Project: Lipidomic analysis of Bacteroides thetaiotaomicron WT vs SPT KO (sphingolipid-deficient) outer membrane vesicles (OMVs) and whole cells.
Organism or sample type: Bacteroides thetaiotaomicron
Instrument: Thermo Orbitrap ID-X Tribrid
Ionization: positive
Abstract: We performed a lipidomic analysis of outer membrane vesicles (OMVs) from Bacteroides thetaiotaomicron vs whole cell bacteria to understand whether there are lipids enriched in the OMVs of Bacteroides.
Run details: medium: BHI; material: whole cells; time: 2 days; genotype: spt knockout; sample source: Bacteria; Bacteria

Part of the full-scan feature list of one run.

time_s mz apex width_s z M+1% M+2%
338 642.515 1.0e5 3 1 42 -
338 535.128 8.1e4 4 1 22 -
338 549.144 7.8e4 3 1 19 -
338 499.157 7.7e4 3 1 20 -
338 521.171 7.1e4 3 1 19 -
338 313.205 6.4e4 3 - - -
338 513.172 5.6e4 3 - - -
338 551.435 5.4e4 2 1 39 -
339 425.153 1.2e5 3 1 23 -
339 493.140 1.1e5 3 - - -
339 611.114 6.8e4 3 1 28 -
339 679.102 5.9e4 4 - - -
339 543.127 5.8e4 3 - - -
339 555.332 5.5e4 2 - - -
339 354.232 5.2e4 3 - - -
339 597.099 4.9e4 3 - - -
339 573.417 4.9e4 2 - - -
339 591.403 2.5e5 3 1 35 7
339 598.489 1.1e5 3 1 33 -
339 491.265 4.8e4 4 - - -
339 519.261 1.7e5 3 1 32 -
339 649.219 7.1e4 3 1 33 -
339 949.587 5.7e4 2 1 68 -
339 506.339 4.9e4 2 1 37 -
340 581.232 1.5e5 3 1 28 -
340 363.172 1.3e5 3 1 24 -
340 554.463 1.1e5 3 1 28 -
340 573.265 1.0e5 3 1 35 -
340 577.297 8.6e4 3 1 35 -
340 595.247 7.4e4 3 1 28 -
340 663.235 5.3e4 3 - - -
340 409.256 1.5e5 2 1 29 -
340 510.436 1.0e5 3 1 34 -
340 328.321 7.9e4 3 - - -
340 404.301 5.6e4 3 - - -
340 725.205 5.1e4 3 - - -
341 466.410 7.2e4 3 1 40 -
341 636.479 1.9e5 8 - - -
341 256.227 7.5e4 3 - - -
342 226.180 2.6e5 3 1 16 -
342 259.190 2.4e5 3 1 16 -
342 221.175 2.1e5 3 1 20 -
342 334.308 1.4e5 3 1 20 -
342 222.183 1.1e5 3 - - -
342 740.552 7.0e4 3 1 43 -
342 368.316 6.1e4 2 - - -
342 229.180 5.3e4 3 - - -
342 211.169 3.1e5 3 1 12 -
342 294.168 1.4e5 3 1 16 -
342 227.164 1.3e5 3 - - -
342 245.175 9.7e4 3 1 19 -
342 249.170 8.4e4 3 - - -
342 220.167 5.2e4 3 - - -
343 636.981 1.4e5 8 2 49 -
343 652.500 9.3e4 3 1 40 -
343 696.526 8.6e4 3 1 45 -
343 608.473 8.6e4 3 1 29 -
344 284.295 2.9e5 3 1 21 -
344 306.277 5.2e4 3 - - -
344 406.329 1.2e5 3 1 29 -
344 338.342 1.1e5 3 1 22 -
344 564.447 5.8e4 3 1 28 -
345 297.082 5.4e4 3 - - -
346 755.531 5.1e4 3 2 96 -
346 297.046 5.0e4 3 - - -
347 733.519 6.3e4 4 2 96 -
347 711.505 1.1e5 3 2 71 -
348 381.298 1.5e5 3 1 26 -
348 689.492 1.5e5 3 2 79 -
348 667.479 1.7e5 3 2 58 -
349 962.735 5.2e4 6 - - -
349 645.466 2.0e5 3 2 61 -
349 623.453 2.1e5 3 2 72 -
350 601.440 2.3e5 2 2 63 -
351 636.424 5.5e4 4 1 29 -
351 579.427 2.2e5 2 2 59 -
351 324.952 6.2e4 171 - - -
351 557.414 2.2e5 3 2 51 -
351 385.214 6.1e4 2 - - -
351 445.120 4.9e4 2 - - -
352 535.400 1.3e5 3 2 75 -
352 335.292 8.8e4 4 1 21 -
353 371.101 1.1e5 3 1 20 17
353 554.176 8.6e4 3 1 35 33
353 355.070 5.0e4 3 - - -
353 513.387 1.6e5 3 2 41 -
353 650.439 2.3e5 3 1 33 8
353 491.374 1.0e5 3 2 58 -
354 293.284 6.5e4 3 - - -
354 469.361 5.8e4 3 2 49 -
355 341.305 2.5e5 3 1 20 -
355 359.316 1.8e5 3 1 20 -
355 397.272 6.7e4 2 1 25 -
355 920.688 5.3e4 3 1 50 -
355 876.662 7.0e4 3 1 43 -
355 665.500 1.7e5 8 2 84 -
356 343.210 1.1e5 14 1 17 -
356 832.636 5.9e4 4 1 56 -
356 491.292 2.2e5 3 1 28 -
357 788.610 7.9e4 3 1 46 -
357 702.500 5.9e4 2 2 47 -
357 744.583 7.9e4 3 1 46 -
358 700.557 8.2e4 3 1 44 -
359 656.531 9.1e4 3 1 36 -
359 636.461 6.3e4 2 2 86 -
359 658.474 5.2e4 3 2 69 -
360 612.505 8.5e4 3 1 32 -
360 614.448 6.5e4 3 2 70 -
361 568.478 6.7e4 3 1 34 -
361 338.909 1.9e5 107 - - -
361 594.413 8.6e4 3 1 37 -
363 652.455 1.0e5 4 1 33 -
363 1020.777 5.7e4 6 1 71 26
364 519.405 9.0e4 6 2 52 -
365 318.876 1.0e5 132 - - -
366 429.240 9.9e4 2 1 21 -
366 279.159 7.5e4 3 - - -
367 409.293 1.0e5 5 1 25 -
367 319.300 6.7e4 3 1 32 -
367 399.230 2.2e5 3 1 30 -
367 377.248 7.7e4 3 1 26 -
368 369.352 9.7e4 3 1 29 -
368 643.489 1.4e5 3 1 47 -
369 694.521 1.5e5 7 2 87 -
369 479.211 6.7e4 14 - - -
369 635.497 4.9e4 3 1 45 -
369 650.439 8.8e4 3 1 33 -
369 441.334 6.2e4 3 1 44 -
371 256.227 6.7e4 3 - - -
372 393.298 1.3e5 3 1 31 -
372 371.316 1.2e5 3 1 31 -
372 436.340 9.1e4 2 1 27 -
373 483.323 8.9e4 3 1 40 -
374 478.368 2.5e5 3 1 36 7
375 664.455 1.6e5 10 1 44 -
375 456.299 5.8e4 12 - - -
376 1078.819 6.0e4 8 1 58 -
377 461.255 3.5e5 14 1 21 -
377 548.427 1.2e5 7 - - -
378 456.883 4.9e4 40 - - -
378 548.928 8.0e4 6 - - -
379 723.542 1.1e5 9 2 89 -
379 450.873 8.6e4 49 - - -
380 666.471 1.6e5 4 1 44 10
380 757.450 8.5e4 3 1 45 -
380 427.282 2.5e5 11 1 28 -
381 405.300 1.2e5 11 1 36 -
381 521.171 9.1e4 3 1 24 -
381 724.545 5.2e4 6 - - -
381 625.130 5.0e4 4 1 29 -
381 391.213 2.5e5 3 1 17 -
381 323.226 2.3e5 3 1 20 -
381 459.201 1.4e5 3 1 19 -
381 405.229 1.2e5 4 1 29 -
381 473.216 1.2e5 3 1 24 -
381 535.187 1.1e5 4 1 26 -
381 453.184 1.1e5 3 - - -
381 657.505 1.0e5 6 1 51 -
381 467.199 1.0e5 3 1 25 -
381 256.227 9.3e4 3 - - -
381 355.252 8.8e4 3 1 19 -
381 436.340 8.0e4 2 1 30 -
381 577.175 7.5e4 3 1 23 -
381 563.159 7.3e4 4 - - -
381 527.188 7.0e4 4 1 23 -
381 639.145 6.8e4 3 1 21 -
381 541.204 5.2e4 3 1 24 -
381 549.203 5.1e4 3 - - -
381 495.172 5.0e4 3 - - -
381 383.247 8.7e4 3 1 23 -
382 437.287 1.8e5 3 1 24 -
382 432.332 9.9e4 2 1 20 -
382 452.870 1.9e5 51 - - -
385 769.547 5.1e4 4 2 95 -
385 453.394 8.3e4 4 1 29 -
385 747.534 8.2e4 3 2 89 -
385 725.521 1.6e5 2 2 64 -
385 425.339 1.0e5 3 1 42 -
386 246.944 7.7e4 189 - - -
386 628.398 5.1e4 2 - - -
386 558.367 5.1e4 11 1 32 -
387 681.495 1.7e5 4 2 89 -
387 703.508 1.6e5 3 2 82 -
388 659.482 2.5e5 3 2 71 -
388 637.469 3.1e5 3 2 68 -
389 615.456 3.2e5 3 2 62 -
389 456.864 7.2e4 49 - - -
389 439.282 1.5e5 7 - - -
390 577.447 1.4e5 8 2 69 -
390 593.442 3.0e5 3 2 59 -
390 431.244 1.7e5 14 - - -
390 260.959 7.9e4 169 - - -
390 417.300 5.4e4 9 1 33 -
391 571.429 2.5e5 3 2 72 -
391 624.424 6.1e4 4 1 47 -
392 1080.798 5.1e4 3 1 62 -
392 549.416 2.6e5 3 2 58 -
393 527.403 2.3e5 3 2 54 -
393 324.893 1.5e5 106 - - -
393 752.563 1.0e5 7 2 87 -
393 905.805 8.6e4 2 - - -
393 1036.772 8.3e4 4 1 56 -
393 350.893 5.2e4 94 - - -
393 505.390 2.2e5 3 2 55 -
393 332.892 1.7e5 180 - - -
393 302.938 1.3e5 52 - - -
393 454.851 1.1e5 56 - - -
393 474.884 1.1e5 50 - - -
393 442.868 1.0e5 52 - - -
393 364.908 9.9e4 147 - - -
393 378.924 9.4e4 60 - - -
393 234.950 8.8e4 106 - - -
393 485.857 6.9e4 6 - - -
393 369.384 6.8e4 2 - - -
393 530.837 6.6e4 12 - - -
393 504.298 6.3e4 2 - - -
393 226.217 5.6e4 2 - - -
393 380.897 5.3e4 48 - - -
393 436.851 5.2e4 75 - - -
393 572.825 5.2e4 31 - - -
394 228.933 2.8e5 183 - - -
394 400.879 2.4e5 106 - - -
394 468.867 1.9e5 53 - - -
394 282.279 1.8e5 2 - - -
394 422.294 1.8e5 2 1 19 -
394 436.310 1.4e5 2 1 22 -
394 268.264 1.3e5 2 - - -
394 701.619 1.3e5 3 1 37 -
394 992.746 1.2e5 2 1 42 -
394 296.295 1.1e5 2 - - -
394 254.248 1.0e5 2 - - -
394 948.720 9.8e4 3 1 67 -
394 392.881 8.8e4 51 - - -
394 428.852 7.3e4 53 - - -
394 490.282 7.0e4 3 - - -
394 544.853 6.6e4 10 - - -
394 460.868 6.6e4 54 - - -
394 446.911 5.6e4 13 - - -
394 524.871 5.0e4 15 - - -
394 572.285 4.9e4 3 - - -
394 580.398 1.6e5 5 1 39 -
394 406.896 1.4e5 52 - - -
394 386.864 1.4e5 64 - - -
394 483.377 1.3e5 3 2 68 -
394 420.912 8.5e4 96 - - -
394 240.232 7.5e4 3 - - -
394 484.856 7.4e4 49 - - -
394 432.895 5.4e4 95 - - -
395 904.694 9.6e4 4 1 46 -
395 461.364 5.2e4 4 - - -
396 712.414 1.6e5 3 1 39 -
396 860.667 1.0e5 3 1 63 -
396 729.404 8.5e4 3 - - -
396 774.384 7.5e4 2 1 36 -
396 330.699 6.0e4 3 - - -
397 680.486 2.6e5 4 1 35 8
397 706.397 1.1e5 3 1 43 -
397 441.279 5.6e4 4 - - -
397 382.679 5.5e4 2 2 58 -
397 816.641 1.5e5 3 1 53 -
398 771.466 1.5e5 4 1 47 14
398 772.615 1.4e5 3 1 45 11
398 371.101 5.1e4 5 - - -
399 728.589 1.0e5 4 1 55 -
399 419.297 6.4e4 6 - - -
400 248.966 4.9e4 174 - - -
400 684.562 1.2e5 3 1 34 -
401 628.195 1.6e5 3 1 54 34
401 640.536 9.6e4 3 1 37 -
401 444.307 7.7e4 14 - - -
401 419.299 7.5e4 4 - - -
401 696.445 7.2e4 4 1 39 -
401 664.455 5.8e4 3 1 34 -
402 781.584 6.4e4 8 - - -
402 596.510 7.5e4 3 1 46 -
402 749.422 6.7e4 4 - - -
403 765.387 8.1e4 6 1 28 -
403 552.484 7.8e4 3 - - -
403 477.369 3.2e5 12 1 29 -
403 727.440 2.0e5 6 1 38 13
403 606.469 1.7e5 8 1 35 -
403 744.466 1.5e5 6 1 54 16
403 671.521 1.1e5 2 1 43 -
403 692.486 1.0e5 14 1 42 -
403 875.580 8.9e4 8 1 59 27
403 782.086 5.9e4 8 2 48 -
404 467.410 3.1e5 6 1 33 5
404 275.164 3.3e5 10 1 21 -
404 503.268 6.4e4 10 - - -
404 508.457 6.1e4 3 - - -
404 606.970 1.1e5 8 - - -
404 450.358 6.2e4 12 - - -
405 642.413 8.1e4 4 1 43 -
405 638.439 3.3e5 3 1 41 7
406 419.333 7.5e4 7 - - -
406 654.416 2.8e5 3 1 37 -
406 652.419 1.2e5 8 1 39 -
407 475.270 5.4e4 15 - - -
407 504.838 6.0e4 53 - - -
408 560.504 6.3e4 3 - - -
408 536.854 5.7e4 53 - - -
410 563.428 8.9e4 9 1 41 -
410 489.313 1.9e5 3 1 34 -
413 453.394 1.0e5 3 1 35 -
413 616.395 1.7e5 4 1 36 -
413 270.921 1.4e5 145 - - -
413 635.991 9.1e4 9 - - -
413 700.348 8.2e4 4 1 32 -
413 599.428 6.9e4 3 1 46 -
413 632.360 6.4e4 4 1 33 -
413 638.377 6.4e4 4 1 27 -
413 678.366 6.2e4 4 1 46 -
414 694.502 2.1e5 6 1 34 10
414 435.338 7.6e4 9 - - -
414 565.444 7.4e4 4 1 37 -
414 282.905 1.1e5 123 - - -
415 785.482 2.9e5 3 1 40 10
415 635.489 1.5e5 7 1 30 -
415 471.287 1.3e5 11 1 31 -
416 887.638 9.1e4 8 1 55 21
417 923.376 5.8e4 4 - - -
417 847.390 1.9e5 4 1 41 13
417 909.360 9.7e4 4 1 43 -
417 861.406 8.0e4 4 1 47 -
417 915.377 6.6e4 4 1 44 -
417 951.349 4.9e4 4 1 39 -
418 785.419 1.5e5 5 1 38 -
418 576.324 5.5e4 15 - - -
418 929.393 5.4e4 2 - - -
418 606.413 5.6e4 6 1 33 -
419 585.448 4.8e4 3 1 49 -
419 710.461 8.5e4 3 1 39 -
420 688.416 6.6e4 5 1 46 -
421 704.381 8.0e4 4 1 41 -
422 647.463 8.4e4 3 1 49 -
422 372.907 5.5e4 122 - - -
422 470.840 5.8e4 77 - - -
423 577.444 2.5e5 4 1 41 8
423 656.429 9.3e4 3 1 45 -
423 572.489 1.0e5 3 1 35 -
423 674.438 6.5e4 4 1 46 -
427 664.510 1.2e5 7 2 88 -
427 668.432 1.6e5 3 1 38 -
427 478.839 6.0e4 52 - - -
427 780.648 5.5e4 3 1 59 -
428 521.258 7.7e4 14 1 41 -
428 556.457 5.7e4 3 1 29 -
429 799.497 1.4e5 4 1 57 -
429 666.470 5.9e4 3 1 33 -
430 706.502 8.6e4 4 1 41 -
430 479.371 7.3e4 8 1 40 -
430 708.518 1.2e5 4 1 44 -
431 467.410 2.8e5 6 1 30 -
431 498.346 2.4e5 14 1 27 12
431 620.429 2.2e5 4 1 35 11
431 537.413 1.9e5 3 1 30 -
431 579.460 1.9e5 4 1 33 -
431 692.381 1.7e5 6 1 37 -
431 921.610 1.3e5 15 1 57 25
431 782.351 8.8e4 5 1 33 -
431 509.351 6.4e4 13 - - -
431 790.349 5.8e4 5 1 45 -
431 659.467 5.3e4 3 1 66 -
431 796.366 4.8e4 6 1 42 -
432 714.363 2.1e5 6 1 42 -
432 670.444 2.0e5 3 1 50 -
432 646.376 1.8e5 6 1 38 -
432 652.393 1.7e5 6 1 29 -
432 706.397 8.7e4 6 1 42 -
432 728.379 7.3e4 6 - - -
432 887.638 6.8e4 11 1 64 -
432 776.334 7.7e4 7 1 44 -
433 477.325 5.8e4 14 1 24 -
433 519.275 8.6e4 7 - - -
433 388.355 2.8e5 3 1 29 -
434 463.309 1.1e5 14 - - -
434 774.445 8.7e4 3 2 92 -
434 1005.379 6.3e4 5 - - -
434 799.435 3.1e5 4 1 49 12
434 923.376 2.4e5 4 1 46 13
434 796.426 1.2e5 3 2 80 -
434 814.412 9.5e4 3 2 77 -
434 943.408 8.9e4 6 1 47 -
434 867.423 8.9e4 2 1 38 -
434 965.364 8.2e4 4 1 38 -
434 878.395 7.8e4 5 1 37 -
434 979.379 6.2e4 4 - - -
435 875.421 1.7e5 5 1 63 11
435 937.392 1.5e5 4 1 49 18
435 929.393 1.2e5 4 1 44 13
435 535.433 1.1e5 3 1 24 -
435 785.435 8.8e4 3 2 92 -
435 991.363 6.9e4 4 1 45 -
435 852.455 6.5e4 4 1 35 39
435 793.920 6.4e4 2 - - -
435 621.445 6.5e4 4 1 49 -
436 661.479 1.1e5 5 1 42 -
436 664.455 7.3e4 6 - - -
436 540.426 1.3e5 3 1 37 -
436 581.453 5.2e4 4 - - -
